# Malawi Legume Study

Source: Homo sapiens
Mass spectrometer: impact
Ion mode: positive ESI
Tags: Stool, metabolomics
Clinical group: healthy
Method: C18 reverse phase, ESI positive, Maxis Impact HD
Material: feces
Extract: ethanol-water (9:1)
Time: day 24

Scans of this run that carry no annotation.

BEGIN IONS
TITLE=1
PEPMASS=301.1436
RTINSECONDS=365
301.1451 999
299.2643 80
285.0617 74
282.2862 57
272.9926 60
261.2180 63
259.1388 94
244.8808 83
237.9687 108
230.8661 51
219.0038 80
218.9654 57
215.9656 97
214.1495 54
198.9716 80
196.9509 63
190.8946 80
188.0079 77
178.0098 51
160.9260 71
149.0516 83
141.0621 68
123.1247 80
117.0747 91
END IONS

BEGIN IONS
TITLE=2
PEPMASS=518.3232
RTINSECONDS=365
518.3167 999
516.3097 184
515.3231 247
515.2466 86
511.3097 82
491.1988 76
482.2113 70
480.0952 63
479.0822 63
472.9653 63
460.2582 212
459.2490 847
454.5089 63
420.9287 120
394.9066 70
389.1072 63
388.8387 67
382.0706 86
370.9660 159
361.8269 63
349.2319 63
347.6560 67
332.1253 101
319.1271 82
313.2114 67
261.9128 82
242.2898 181
204.9462 79
197.9847 73
184.0780 365
176.9940 73
163.0037 98
136.9361 60
133.1081 73
104.1130 809
86.1049 86
END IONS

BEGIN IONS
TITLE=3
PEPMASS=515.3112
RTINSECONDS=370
515.3137 999
512.5946 58
486.7853 67
480.1249 63
472.7903 67
460.2498 150
459.7372 58
459.2480 952
455.6707 60
451.7550 63
449.2015 74
447.1855 80
394.2354 63
363.2110 56
359.1759 54
353.6508 80
329.0826 67
328.0445 58
317.0756 67
313.2761 295
277.1527 87
254.9819 63
254.0151 54
248.9289 54
198.9702 74
191.1756 127
184.0757 107
166.9534 54
163.0223 69
162.9532 112
146.9874 232
139.0602 54
122.0332 54
104.1130 713
101.0673 58
86.1045 58
END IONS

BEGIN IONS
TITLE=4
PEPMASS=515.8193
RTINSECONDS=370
506.2558 46
504.2860 63
494.2688 63
492.1071 51
479.3141 61
478.3298 88
474.9602 49
466.2436 53
465.0131 46
463.2626 57
460.2497 215
459.2516 999
459.1942 63
450.2027 48
437.1981 80
433.1919 53
419.2554 63
397.0708 48
381.0271 48
369.1819 53
357.3048 84
330.1625 63
316.9572 46
315.0215 49
313.2739 114
303.1060 44
247.2051 61
228.9814 53
184.0771 93
184.0567 42
146.9876 131
137.1402 53
136.9366 57
133.0324 42
104.1132 645
86.1026 95
END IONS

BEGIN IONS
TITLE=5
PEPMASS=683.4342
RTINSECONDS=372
683.4366 999
680.5570 100
680.4582 67
680.3784 72
646.8372 59
638.2348 56
618.9163 72
617.4589 61
597.3268 51
596.3231 97
592.9600 105
581.2031 74
575.2108 61
553.3076 67
539.5136 79
518.3206 79
506.2551 74
503.1302 54
490.2601 72
460.9598 72
443.1864 54
431.1695 51
420.8252 79
419.2097 77
385.8807 61
372.9671 56
358.0092 56
339.2334 95
338.2305 90
337.1161 79
317.8626 54
297.1303 64
285.0573 64
263.0481 49
247.0874 69
139.0776 59
END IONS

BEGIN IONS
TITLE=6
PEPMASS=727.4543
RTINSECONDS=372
727.4651 999
725.2655 40
721.8594 48
692.9894 52
685.2976 46
680.6190 42
674.0488 38
661.4959 44
641.3449 50
624.3083 38
609.0446 44
562.1884 44
555.0757 54
527.5358 38
525.7744 42
519.3662 56
489.0715 36
479.2026 42
463.2554 76
462.9573 48
460.8939 36
437.8742 46
435.1967 36
387.6562 72
355.2047 62
353.0497 42
311.0558 38
274.0953 54
257.0428 46
242.2970 36
168.0570 48
165.1002 44
153.0569 42
104.1136 225
97.1063 64
86.0972 72
END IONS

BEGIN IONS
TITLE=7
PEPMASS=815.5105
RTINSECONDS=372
815.5111 999
777.0620 71
773.5399 66
771.6318 77
762.4592 88
754.1893 74
754.0132 60
730.4086 103
729.4029 88
668.0138 66
656.1581 57
649.4634 66
640.2108 68
634.3956 91
559.7390 57
554.5460 68
553.5728 103
552.5307 231
534.7956 74
528.1633 66
518.3331 91
497.2592 80
464.0250 68
459.2430 63
437.2097 108
365.1579 54
363.1194 137
327.2066 68
326.3111 71
286.9999 66
286.9621 63
257.1359 63
201.9965 57
184.0805 288
125.0032 120
104.1161 225
END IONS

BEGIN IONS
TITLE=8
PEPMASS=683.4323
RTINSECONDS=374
683.4359 999
678.0153 23
675.0032 20
661.8018 19
650.0938 25
647.6687 29
644.2095 20
642.7386 19
626.1650 21
621.0970 25
609.0017 26
605.0333 24
602.1980 20
597.3283 47
597.2374 30
576.1672 23
553.8929 19
540.5190 29
539.5182 29
538.5153 22
495.2485 19
419.2313 28
407.1980 22
370.1438 20
352.8517 19
324.9279 23
293.9770 25
269.2718 30
248.2167 30
239.0314 18
234.9659 25
218.1637 26
201.0212 18
154.9196 19
95.0932 22
85.0676 21
END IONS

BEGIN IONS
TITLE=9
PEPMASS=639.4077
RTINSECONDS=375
639.4080 999
630.2860 14
616.3062 21
592.2747 13
591.2585 33
590.0501 12
578.1569 16
571.9789 12
567.6403 12
553.7607 16
553.2894 31
529.0634 12
508.4046 18
503.1358 18
499.1805 16
487.8976 12
485.1555 17
483.6661 13
466.8112 19
459.2517 18
437.1976 12
390.2825 12
379.7181 12
361.0763 13
352.1864 17
341.3008 13
321.0352 11
298.8960 16
287.1398 21
199.9636 17
186.0888 21
184.1080 13
158.9184 13
156.0712 12
145.0882 12
85.1108 15
END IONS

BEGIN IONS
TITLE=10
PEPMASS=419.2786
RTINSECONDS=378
419.2791 999
406.3279 30
397.2608 28
394.0782 32
389.7744 36
375.2570 33
374.1629 29
363.2094 43
359.2328 38
358.2335 55
357.2246 155
349.9231 29
344.1597 52
339.2227 99
339.0296 29
334.1887 44
333.1677 25
327.9464 29
325.2657 38
321.2133 55
320.1096 25
315.2828 25
314.0698 29
313.9680 25
312.0049 25
288.9730 33
286.1713 34
254.1493 39
210.9100 42
209.9191 36
177.1098 25
165.0872 37
126.0255 33
104.1136 32
85.0346 25
80.9575 27
END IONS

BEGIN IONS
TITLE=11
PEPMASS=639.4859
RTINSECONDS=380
639.4850 910
637.1199 83
622.8314 83
621.0305 64
586.4825 89
575.5585 58
573.9318 58
570.2861 77
554.2982 69
553.2970 91
480.1764 58
478.8611 86
408.0862 55
379.2002 66
377.2648 111
375.2462 199
375.1726 58
362.2350 64
359.2242 75
358.2374 180
357.2339 999
355.3001 66
344.4217 64
343.8645 66
340.2329 94
339.2226 490
323.2111 75
322.2318 66
317.2072 55
311.1895 83
299.0127 53
212.9873 55
201.1695 61
198.9820 58
104.1135 77
95.0945 77
END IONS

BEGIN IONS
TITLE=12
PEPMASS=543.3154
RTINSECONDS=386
543.3154 999
540.8132 51
507.5367 83
498.3058 96
497.3022 287
489.0358 56
467.1345 88
459.2478 54
458.1458 59
435.1827 72
414.8618 54
407.0685 99
401.2601 64
382.6591 86
359.9514 64
355.3174 107
341.3099 88
324.9012 54
324.0349 78
323.0032 46
319.1997 56
313.2762 107
302.8316 48
282.1443 54
272.0358 51
246.9884 62
241.0520 62
239.9918 59
239.2079 54
226.9214 56
205.1534 51
194.9980 64
191.0578 59
161.0141 62
86.1036 64
85.0332 78
END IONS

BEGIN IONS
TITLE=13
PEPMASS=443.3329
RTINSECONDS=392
443.3359 999
438.7942 106
429.7779 99
424.7243 96
419.1602 75
410.4667 72
401.2801 58
395.0174 103
380.0413 110
299.1893 86
293.9224 68
260.7072 58
240.0387 82
232.9429 82
219.0223 72
212.9366 89
165.0965 82
165.0781 75
155.0233 120
128.9639 58
END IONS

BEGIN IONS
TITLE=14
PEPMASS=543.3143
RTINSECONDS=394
543.3118 999
538.4999 27
525.9482 28
498.3109 73
497.3215 183
485.3219 33
482.1705 25
475.3373 77
473.2001 34
472.1224 32
449.2726 40
444.2211 28
425.2724 25
409.1088 24
403.2237 39
402.7039 25
375.1391 24
369.1486 37
344.0434 36
341.2689 65
336.8146 28
335.0169 26
322.3313 27
313.2715 46
310.2807 26
299.1022 33
289.2094 27
284.1128 24
274.0186 25
269.8541 28
264.2762 25
224.9472 31
135.0089 33
117.0992 31
104.1141 31
85.1062 36
END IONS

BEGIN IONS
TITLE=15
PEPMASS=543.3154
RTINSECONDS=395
543.3193 999
540.5347 59
501.8066 47
497.3161 135
497.2811 59
490.1873 57
489.7027 47
485.9835 73
475.3421 47
473.1920 52
464.1783 47
456.9622 40
439.2758 50
424.9127 40
392.0429 47
386.2371 47
382.9936 64
373.8604 43
355.1472 54
341.2718 47
337.2007 66
313.2715 90
298.9977 38
296.2237 45
294.8992 54
286.1126 64
267.0634 80
198.9802 52
198.9033 76
198.8638 38
188.8252 50
135.0100 50
118.0068 52
117.0969 43
104.1161 57
103.0447 90
END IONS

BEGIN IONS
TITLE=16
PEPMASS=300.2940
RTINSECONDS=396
300.2933 999
298.3376 80
298.2949 86
298.1522 104
285.8470 111
284.2701 73
283.2666 180
282.2426 90
281.2386 69
280.2313 73
270.9210 69
270.1646 66
266.1510 107
250.9703 62
246.1035 97
221.9799 118
205.0139 93
190.9719 76
189.1684 114
188.9206 100
185.0452 104
174.0352 97
172.9560 142
159.1266 69
156.0430 176
154.9406 90
151.1538 59
151.1172 100
136.9388 66
135.1000 73
124.1178 73
123.1196 59
88.0484 121
86.9747 80
84.9684 135
84.9498 86
END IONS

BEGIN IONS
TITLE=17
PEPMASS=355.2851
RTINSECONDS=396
355.2858 999
353.2755 45
353.2376 45
338.3507 51
331.3057 62
329.8838 57
325.2609 54
322.0126 45
315.8263 74
313.3079 54
311.0613 74
308.6894 108
302.1274 54
288.9246 128
275.2943 57
254.0058 62
247.1714 60
237.9990 65
203.0544 51
187.0158 88
184.0747 57
167.0309 65
158.9633 54
157.1083 51
153.1039 77
147.1234 62
144.9963 57
136.1273 77
131.0923 102
124.9990 54
123.0206 57
102.0269 65
END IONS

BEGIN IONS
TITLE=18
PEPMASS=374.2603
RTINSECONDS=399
374.2596 999
355.2072 56
352.1726 48
350.1870 48
340.1835 77
337.2108 211
328.0656 61
327.0679 83
327.0371 59
326.3497 64
321.2100 72
283.2456 69
278.2866 61
263.2387 125
257.7410 51
250.9304 61
247.2455 51
245.2345 77
226.9530 51
223.9263 53
223.0503 51
215.9539 45
185.0333 59
150.0198 51
133.0939 118
127.1209 77
123.1145 59
112.1191 69
112.0279 85
111.1142 75
109.1076 59
107.0920 85
93.0769 56
81.0770 83
END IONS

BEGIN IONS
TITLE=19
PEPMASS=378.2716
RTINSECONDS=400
378.2715 999
360.9827 123
357.2165 178
346.2404 114
335.1462 73
326.2643 173
323.0818 109
309.1765 146
305.0898 96
275.2296 109
269.2285 91
268.0734 96
263.1572 96
261.1176 119
261.0251 82
254.9277 137
229.9256 105
217.0793 82
199.0068 78
195.1303 246
195.0774 91
131.0182 78
END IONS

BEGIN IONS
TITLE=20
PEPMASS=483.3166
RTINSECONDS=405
481.3437 71
481.2636 55
480.3171 121
476.8513 55
468.9613 53
465.3173 203
464.3162 359
435.1905 58
418.0120 61
400.2088 53
395.8272 61
379.0104 58
370.2830 74
342.2998 211
341.3058 999
340.6987 69
339.2862 55
321.6819 69
315.6589 55
314.2798 50
313.2737 258
311.3122 50
310.3100 76
299.2675 155
272.9820 63
238.9470 71
218.0754 71
184.0785 134
175.1389 50
162.1140 69
125.0059 69
123.1113 69
120.9942 58
99.9931 53
88.0462 79
87.9828 55
END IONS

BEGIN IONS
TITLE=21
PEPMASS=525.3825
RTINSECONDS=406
523.0078 76
509.4010 62
508.3033 161
500.8780 59
452.9710 71
421.2736 113
407.6608 87
383.3438 76
383.3169 79
364.2071 62
359.1546 62
355.2751 65
354.3240 104
354.3049 104
350.3904 62
341.3774 65
341.3098 446
340.3191 65
339.2909 183
339.2205 76
335.1922 71
281.2143 79
275.0320 96
264.0573 73
260.0623 73
258.8867 62
187.1021 76
185.9923 87
185.0796 65
184.8011 107
184.0784 999
184.0432 59
159.0518 59
155.0115 107
106.0593 169
88.0434 110
END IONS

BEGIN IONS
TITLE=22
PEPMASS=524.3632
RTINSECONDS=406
524.3680 222
522.3672 50
510.4113 64
509.2851 115
508.3273 83
508.2954 54
494.9222 52
485.1280 52
469.2943 72
421.2810 151
388.0469 46
377.2533 52
355.8710 50
342.3224 77
341.3084 528
341.2355 48
339.2937 141
327.2032 60
307.2637 50
303.2340 75
262.9277 48
225.2206 52
195.1227 56
185.9936 60
185.0867 121
184.0772 999
177.1280 46
173.0209 58
155.0123 147
122.1054 67
111.1238 50
106.0571 171
104.1114 60
88.0287 60
85.1087 60
80.9544 79
END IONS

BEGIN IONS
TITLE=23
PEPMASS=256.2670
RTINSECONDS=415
256.2676 999
253.0742 84
239.1125 59
228.0671 93
221.1019 67
214.9313 59
204.1614 59
196.1434 76
195.0225 73
191.9316 76
188.0060 45
174.1030 53
139.1538 76
126.0366 73
88.0482 56
85.1106 56
END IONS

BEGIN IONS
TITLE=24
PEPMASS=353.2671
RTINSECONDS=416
349.0989 466
346.1618 733
333.3135 422
332.2502 555
331.3980 377
331.3125 999
329.2419 577
324.2124 377
314.3628 688
314.2960 377
313.2881 400
313.2052 466
308.0004 444
302.7296 511
224.0403 644
216.8543 577
215.9951 488
211.2508 488
193.1253 622
170.1027 444
140.9923 511
132.0028 444
117.0744 377
113.0828 533
95.0547 488
93.0434 377
79.0314 488
77.0142 488
END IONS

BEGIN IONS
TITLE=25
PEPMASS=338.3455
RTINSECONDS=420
338.3459 999
326.3407 76
326.2379 127
322.2642 89
321.3304 199
317.1657 80
303.3101 89
303.2570 110
299.1602 85
255.2451 144
217.2031 72
199.9898 97
184.1638 85
181.0315 93
174.9129 76
135.1153 106
118.0031 93
114.0986 85
111.1273 85
109.1029 119
95.0924 106
85.1084 123
END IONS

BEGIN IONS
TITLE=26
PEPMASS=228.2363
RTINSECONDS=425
228.2354 999
211.1942 51
210.2243 33
205.1334 74
204.9349 30
200.9860 55
179.0808 27
166.9980 28
163.0870 27
131.0095 28
119.9797 38
97.1097 81
90.9855 43
84.0908 28
82.9538 51
END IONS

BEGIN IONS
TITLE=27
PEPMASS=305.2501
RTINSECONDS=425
305.2511 999
289.1042 44
288.2392 53
287.2327 91
269.2334 78
245.1902 42
236.1687 56
223.1756 67
223.1393 62
215.1832 49
210.0957 40
208.1422 60
194.1314 44
189.1338 51
179.1139 34
177.1758 107
175.1553 38
175.1135 34
171.1206 65
161.1391 109
161.0980 89
149.1373 145
143.0928 51
136.1223 38
135.1210 40
133.1067 51
125.1019 53
123.1230 47
121.1067 56
119.0921 42
107.0943 149
101.0637 38
93.0817 76
83.0900 63
81.0767 45
79.0623 56
END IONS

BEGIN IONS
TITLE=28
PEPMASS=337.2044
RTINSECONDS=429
337.2025 876
335.1456 315
319.1971 298
294.9998 351
282.2712 351
245.0805 403
239.0468 543
234.8841 368
214.1187 280
209.0738 543
200.0264 368
199.0285 508
189.0124 491
187.0008 280
185.0546 403
183.0345 298
182.9924 999
179.0121 351
174.9918 403
169.0230 894
168.0197 614
157.0051 683
155.0068 333
136.9251 315
109.1084 315
END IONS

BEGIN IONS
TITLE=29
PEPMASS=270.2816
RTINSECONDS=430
270.2827 999
231.1337 78
228.2418 44
224.9907 65
213.1346 73
165.1296 47
97.1041 57
95.0913 47
81.0771 44
END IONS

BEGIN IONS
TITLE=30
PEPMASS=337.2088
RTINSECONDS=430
335.1725 922
313.8732 461
311.9743 589
291.0936 846
282.3003 871
255.0434 999
245.0655 640
239.0586 487
236.0539 487
203.0225 564
189.0113 717
185.0391 769
169.0559 564
165.0359 436
154.0008 589
128.9643 410
124.0934 999
END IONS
